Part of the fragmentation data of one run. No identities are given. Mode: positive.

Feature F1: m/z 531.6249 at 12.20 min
{"mz": [512.379, 493.388, 515.063, 462.165, 443.437, 511.326, 513.149, 403.224, 509.050, 349.083],
 "intensity": [100, 88, 74, 67, 65, 65, 64, 63, 61, 53]}

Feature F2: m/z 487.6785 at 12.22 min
{"mz": [468.132, 456.710, 444.269, 471.210, 430.052, 263.241, 427.139, 460.054, 479.303, 466.988],
 "intensity": [100, 79, 56, 56, 50, 49, 48, 46, 45, 44]}

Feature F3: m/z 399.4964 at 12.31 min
{"mz": [380.273, 381.181, 379.312, 313.192, 350.210, 312.214, 308.067, 271.036, 357.151, 300.138],
 "intensity": [100, 81, 81, 61, 49, 42, 37, 36, 33, 32]}

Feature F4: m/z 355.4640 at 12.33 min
{"mz": [313.107, 308.093, 337.272, 331.903, 335.176, 309.158, 333.194, 314.012, 256.995, 311.049],
 "intensity": [100, 49, 18, 15, 13, 10, 9, 8, 7, 7]}

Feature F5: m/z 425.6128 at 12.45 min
{"mz": [407.260, 408.243, 301.087, 189.066, 231.080, 389.216, 409.258, 397.259, 406.385, 283.133],
 "intensity": [100, 23, 14, 13, 11, 10, 10, 8, 7, 7]}

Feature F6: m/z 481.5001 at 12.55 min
{"mz": [355.153, 356.191, 403.204, 283.155, 401.181, 465.299, 465.051, 423.218, 463.213, 357.230],
 "intensity": [100, 22, 12, 6, 4, 4, 3, 3, 2, 2]}

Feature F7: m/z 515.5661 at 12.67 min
{"mz": [395.266, 435.324, 350.216, 396.291, 427.195, 350.761, 436.230, 411.299, 347.236, 391.224],
 "intensity": [100, 32, 25, 22, 6, 5, 5, 4, 3, 3]}

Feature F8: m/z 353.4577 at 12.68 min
{"mz": [334.094, 331.804, 255.928, 112.931, 246.991, 170.118, 336.240, 332.065, 335.116, 191.084],
 "intensity": [100, 34, 31, 20, 19, 17, 16, 16, 12, 12]}

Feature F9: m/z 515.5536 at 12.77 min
{"mz": [435.315, 395.341, 436.322, 457.365, 325.090, 185.101, 415.183, 499.347, 396.313, 497.407],
 "intensity": [100, 51, 35, 16, 9, 9, 8, 8, 8, 8]}

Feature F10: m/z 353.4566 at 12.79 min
{"mz": [334.099, 335.120, 332.082, 316.049, 308.366, 333.191, 271.959, 295.147, 240.055, 161.116],
 "intensity": [100, 36, 22, 18, 16, 16, 14, 13, 12, 10]}

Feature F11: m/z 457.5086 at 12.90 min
{"mz": [200.144, 376.133, 421.246, 440.268, 438.290, 439.328, 351.151, 441.259, 300.315, 455.417],
 "intensity": [100, 95, 62, 53, 50, 50, 30, 28, 23, 23]}

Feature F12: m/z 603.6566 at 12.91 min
{"mz": [483.339, 523.340, 484.345, 485.297, 524.293, 239.056, 499.201, 515.191, 439.268, 585.229],
 "intensity": [100, 28, 27, 6, 6, 4, 4, 3, 3, 3]}

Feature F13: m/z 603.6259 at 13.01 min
{"mz": [483.366, 523.426, 584.280, 585.416, 524.288, 484.308, 437.251, 575.325, 263.022, 541.297],
 "intensity": [100, 73, 58, 29, 28, 26, 25, 25, 25, 25]}

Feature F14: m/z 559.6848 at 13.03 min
{"mz": [501.460, 439.304, 542.263, 539.853, 474.303, 515.337, 479.117, 427.345, 525.054, 409.316],
 "intensity": [100, 97, 91, 86, 81, 79, 78, 74, 71, 69]}

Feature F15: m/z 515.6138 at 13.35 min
{"mz": [471.258, 305.158, 480.209, 479.209, 473.178, 508.428, 476.014, 497.992, 471.447, 477.241],
 "intensity": [100, 73, 56, 53, 48, 30, 28, 27, 26, 25]}

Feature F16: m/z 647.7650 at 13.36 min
{"mz": [441.222, 611.388, 291.041, 347.112, 442.284, 527.413, 606.312, 628.322, 612.405, 591.242],
 "intensity": [100, 70, 57, 37, 33, 31, 26, 26, 21, 21]}

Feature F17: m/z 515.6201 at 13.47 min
{"mz": [497.181, 477.229, 492.991, 471.244, 476.128, 395.095, 506.148, 339.114, 456.135, 504.770],
 "intensity": [100, 75, 72, 71, 68, 66, 65, 64, 64, 63]}

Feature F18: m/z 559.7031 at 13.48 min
{"mz": [439.285, 540.302, 223.002, 245.959, 549.334, 343.200, 427.218, 485.303, 499.194, 517.097],
 "intensity": [100, 61, 43, 41, 39, 38, 38, 36, 35, 34]}

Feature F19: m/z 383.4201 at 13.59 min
{"mz": [341.126, 340.112, 339.171, 336.123, 359.909, 360.879, 364.196, 342.078, 361.964, 366.254],
 "intensity": [100, 60, 21, 16, 14, 12, 9, 9, 9, 8]}

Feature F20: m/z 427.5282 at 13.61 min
{"mz": [409.240, 408.267, 407.253, 283.068, 284.063, 381.274, 410.322, 301.112, 397.397, 201.100],
 "intensity": [100, 80, 41, 19, 19, 18, 16, 14, 14, 13]}

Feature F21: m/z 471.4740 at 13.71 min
{"mz": [338.184, 453.230, 469.465, 461.179, 429.260, 449.687, 452.206, 467.179, 454.670, 443.284],
 "intensity": [100, 57, 50, 46, 39, 37, 36, 36, 35, 34]}

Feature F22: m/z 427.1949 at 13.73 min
{"mz": [378.227, 409.283, 407.265, 285.188, 408.281, 410.238, 378.763, 339.142, 391.233, 283.105],
 "intensity": [100, 81, 48, 32, 29, 21, 19, 19, 14, 13]}

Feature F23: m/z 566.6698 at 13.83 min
{"mz": [387.208, 341.263, 388.241, 387.701, 342.249, 507.203, 551.238, 389.163, 267.113, 388.707],
 "intensity": [100, 89, 41, 39, 19, 13, 12, 9, 7, 7]}

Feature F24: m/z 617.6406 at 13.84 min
{"mz": [599.286, 600.260, 601.070, 570.131, 473.093, 613.418, 535.306, 461.304, 581.385, 549.152],
 "intensity": [100, 76, 55, 49, 47, 42, 41, 40, 37, 37]}

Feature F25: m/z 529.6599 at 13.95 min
{"mz": [511.396, 465.194, 487.130, 512.231, 344.272, 348.959, 521.211, 405.850, 222.899, 463.804],
 "intensity": [100, 71, 55, 41, 37, 35, 33, 33, 31, 30]}

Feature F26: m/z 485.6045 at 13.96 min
{"mz": [255.126, 481.326, 357.149, 467.216, 345.116, 428.275, 275.068, 385.116, 417.309, 329.053],
 "intensity": [100, 70, 53, 50, 47, 47, 40, 39, 33, 32]}

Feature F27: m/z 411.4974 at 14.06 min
{"mz": [287.134, 285.141, 269.178, 393.238, 341.182, 353.279, 288.066, 251.151, 323.142, 394.211],
 "intensity": [100, 80, 44, 40, 28, 26, 21, 20, 20, 19]}

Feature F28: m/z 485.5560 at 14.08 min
{"mz": [466.307, 467.314, 305.197, 344.142, 468.222, 442.393, 356.158, 271.114, 456.240, 468.502],
 "intensity": [100, 87, 83, 74, 63, 60, 54, 52, 49, 44]}

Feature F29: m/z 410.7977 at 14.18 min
{"mz": [285.131, 283.139, 339.167, 286.115, 189.027, 391.234, 217.104, 340.185, 287.141, 269.108],
 "intensity": [100, 31, 30, 19, 12, 11, 10, 9, 8, 8]}

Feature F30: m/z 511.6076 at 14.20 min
{"mz": [255.153, 477.371, 283.204, 256.180, 475.192, 463.213, 472.140, 327.126, 493.351, 509.408],
 "intensity": [100, 91, 87, 76, 52, 46, 46, 45, 45, 42]}

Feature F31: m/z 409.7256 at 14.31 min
{"mz": [285.136, 283.089, 339.165, 391.198, 286.122, 267.096, 363.175, 284.089, 392.240, 321.117],
 "intensity": [100, 43, 32, 31, 24, 16, 12, 10, 10, 10]}

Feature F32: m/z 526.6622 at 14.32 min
{"mz": [270.257, 271.306, 300.234, 282.312, 483.996, 508.420, 283.299, 509.287, 301.181, 508.671],
 "intensity": [100, 18, 15, 6, 4, 4, 3, 3, 2, 2]}

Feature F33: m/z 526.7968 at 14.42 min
{"mz": [270.237, 271.283, 300.286, 282.265, 327.122, 509.238, 508.436, 485.093, 283.172, 437.146],
 "intensity": [100, 26, 14, 12, 11, 10, 7, 7, 5, 5]}

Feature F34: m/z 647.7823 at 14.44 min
{"mz": [441.245, 591.359, 385.212, 442.267, 329.099, 592.291, 291.078, 235.014, 347.227, 535.222],
 "intensity": [100, 46, 38, 26, 21, 13, 11, 11, 9, 8]}

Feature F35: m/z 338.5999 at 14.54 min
{"mz": [321.287, 303.292, 304.304, 322.270, 149.108, 163.126, 233.213, 191.126, 282.164, 247.185],
 "intensity": [100, 94, 21, 18, 11, 10, 9, 8, 6, 5]}

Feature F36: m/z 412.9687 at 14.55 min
{"mz": [393.257, 301.111, 394.221, 269.133, 173.065, 335.088, 267.139, 188.938, 367.161, 268.150],
 "intensity": [100, 26, 25, 13, 6, 5, 5, 5, 5, 5]}

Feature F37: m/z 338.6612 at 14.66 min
{"mz": [303.273, 321.265, 177.162, 304.256, 322.272, 109.113, 123.109, 173.068, 163.142, 149.076],
 "intensity": [100, 90, 20, 17, 16, 16, 16, 14, 14, 13]}

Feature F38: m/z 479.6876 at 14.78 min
{"mz": [197.064, 198.098, 239.030, 352.181, 352.679, 256.308, 428.224, 433.295, 470.428, 421.258],
 "intensity": [100, 13, 11, 10, 9, 8, 8, 8, 6, 6]}

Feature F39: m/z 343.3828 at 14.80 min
{"mz": [191.069, 323.217, 324.307, 163.160, 137.049, 186.200, 243.179, 325.175, 201.185, 272.164],
 "intensity": [100, 53, 46, 31, 29, 23, 16, 15, 15, 13]}

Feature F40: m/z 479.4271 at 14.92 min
{"mz": [197.089, 461.250, 435.292, 349.177, 459.180, 355.000, 461.490, 367.120, 359.944, 310.940],
 "intensity": [100, 60, 48, 44, 43, 34, 32, 32, 28, 26]}

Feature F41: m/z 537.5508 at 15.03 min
{"mz": [255.115, 256.109, 197.085, 213.034, 491.325, 284.351, 199.135, 492.486, 479.213, 425.221],
 "intensity": [100, 20, 13, 6, 3, 3, 3, 3, 3, 2]}

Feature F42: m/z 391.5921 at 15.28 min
{"mz": [148.988, 265.115, 279.086, 266.102, 166.967, 267.189, 172.976, 321.140, 320.151, 268.187],
 "intensity": [100, 85, 74, 71, 33, 30, 24, 19, 16, 14]}

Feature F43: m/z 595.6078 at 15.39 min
{"mz": [313.134, 255.119, 314.170, 271.124, 256.115, 509.223],
 "intensity": [100, 29, 23, 17, 3, 3]}

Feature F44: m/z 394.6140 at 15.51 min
{"mz": [134.089, 323.212, 322.211, 135.091, 324.243, 282.159, 252.130, 308.216, 251.109, 309.164],
 "intensity": [100, 42, 33, 11, 8, 8, 4, 3, 2, 2]}

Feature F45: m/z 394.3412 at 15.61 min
{"mz": [268.124, 269.160, 267.115, 134.086, 335.224, 323.172, 199.137, 251.096, 270.193, 211.064],
 "intensity": [100, 32, 20, 19, 13, 11, 8, 8, 7, 6]}

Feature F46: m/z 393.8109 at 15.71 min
{"mz": [268.133, 134.106, 269.121, 267.127, 322.227, 323.204, 335.203, 251.147, 211.051, 336.224],
 "intensity": [100, 53, 44, 25, 20, 20, 16, 11, 9, 9]}

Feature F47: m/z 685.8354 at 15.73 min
{"mz": [615.459, 666.960, 611.522, 477.178, 423.084, 651.491, 547.365, 268.959, 515.377, 676.616],
 "intensity": [100, 98, 95, 68, 52, 51, 44, 40, 38, 37]}

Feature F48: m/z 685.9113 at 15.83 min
{"mz": [681.008, 683.385, 428.996, 429.214, 515.247, 613.431, 431.120, 616.273, 666.147, 621.383],
 "intensity": [100, 84, 77, 71, 63, 53, 53, 51, 48, 44]}

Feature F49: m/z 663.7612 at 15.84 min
{"mz": [607.344, 551.273, 552.250, 608.303, 495.220, 496.231, 553.321, 549.274, 609.374, 607.815],
 "intensity": [100, 92, 34, 33, 20, 20, 4, 4, 3, 2]}

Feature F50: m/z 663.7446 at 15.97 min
{"mz": [607.288, 551.246, 552.266, 608.270, 495.230, 553.322, 496.249, 549.156, 336.150, 297.260],
 "intensity": [100, 72, 39, 27, 26, 11, 11, 11, 10, 5]}

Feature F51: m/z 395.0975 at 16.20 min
{"mz": [134.091, 269.154, 268.157, 323.205, 377.301, 311.150, 283.161, 322.164, 293.204, 251.130],
 "intensity": [100, 73, 71, 66, 61, 38, 25, 23, 20, 19]}

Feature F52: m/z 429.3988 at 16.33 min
{"mz": [165.066, 401.341, 205.104, 411.317, 163.119, 300.115, 301.163, 219.051, 261.059, 177.032],
 "intensity": [100, 24, 23, 21, 21, 12, 11, 11, 9, 8]}

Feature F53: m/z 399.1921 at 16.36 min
{"mz": [327.325, 329.146, 217.086, 313.184, 328.172, 296.305, 379.426, 271.065, 266.078, 270.054],
 "intensity": [100, 75, 72, 56, 54, 53, 52, 43, 35, 34]}

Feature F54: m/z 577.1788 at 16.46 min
{"mz": [535.359, 575.319, 295.148, 536.344, 253.137, 237.098, 405.197, 357.241, 575.467, 559.313],
 "intensity": [100, 56, 50, 34, 22, 17, 16, 15, 7, 7]}

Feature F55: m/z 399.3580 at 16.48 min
{"mz": [217.032, 147.080, 327.200, 301.238, 230.174, 299.080, 380.372, 362.678, 379.270, 388.109],
 "intensity": [100, 89, 88, 77, 75, 75, 72, 68, 64, 61]}

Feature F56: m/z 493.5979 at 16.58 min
{"mz": [381.222, 382.225, 269.088, 383.196],
 "intensity": [100, 16, 11, 3]}

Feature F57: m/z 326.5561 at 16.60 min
{"mz": [186.211, 187.227, 184.169, 291.053, 233.832, 294.938, 174.984],
 "intensity": [100, 18, 12, 3, 2, 2, 2]}

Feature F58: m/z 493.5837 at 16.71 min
{"mz": [381.214, 382.238, 269.100, 447.256, 337.121, 239.064, 383.219, 331.149, 304.101, 474.436],
 "intensity": [100, 19, 11, 5, 5, 5, 4, 4, 3, 3]}

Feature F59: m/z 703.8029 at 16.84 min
{"mz": [569.350, 419.181, 339.214, 687.401, 577.316, 531.325, 632.459, 261.272, 351.178, 685.433],
 "intensity": [100, 74, 64, 47, 46, 37, 30, 30, 30, 30]}

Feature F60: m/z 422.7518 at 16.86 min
{"mz": [336.234, 337.243, 134.069, 350.234, 322.228, 148.161, 351.267, 296.154, 338.280, 195.029],
 "intensity": [100, 34, 27, 12, 12, 10, 8, 6, 5, 4]}

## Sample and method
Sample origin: Fungi
MS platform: amaZon X
Preparation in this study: Crude extracts of fungal strains in pure culture analysed by UPLC-ESI-MS/MS on an amaZon X ion trap.
Setting: root endosphere isolate
Material: crude extract of pure fungal culture
Method: UPLC-ESI-MS/MS, amaZon X
Title: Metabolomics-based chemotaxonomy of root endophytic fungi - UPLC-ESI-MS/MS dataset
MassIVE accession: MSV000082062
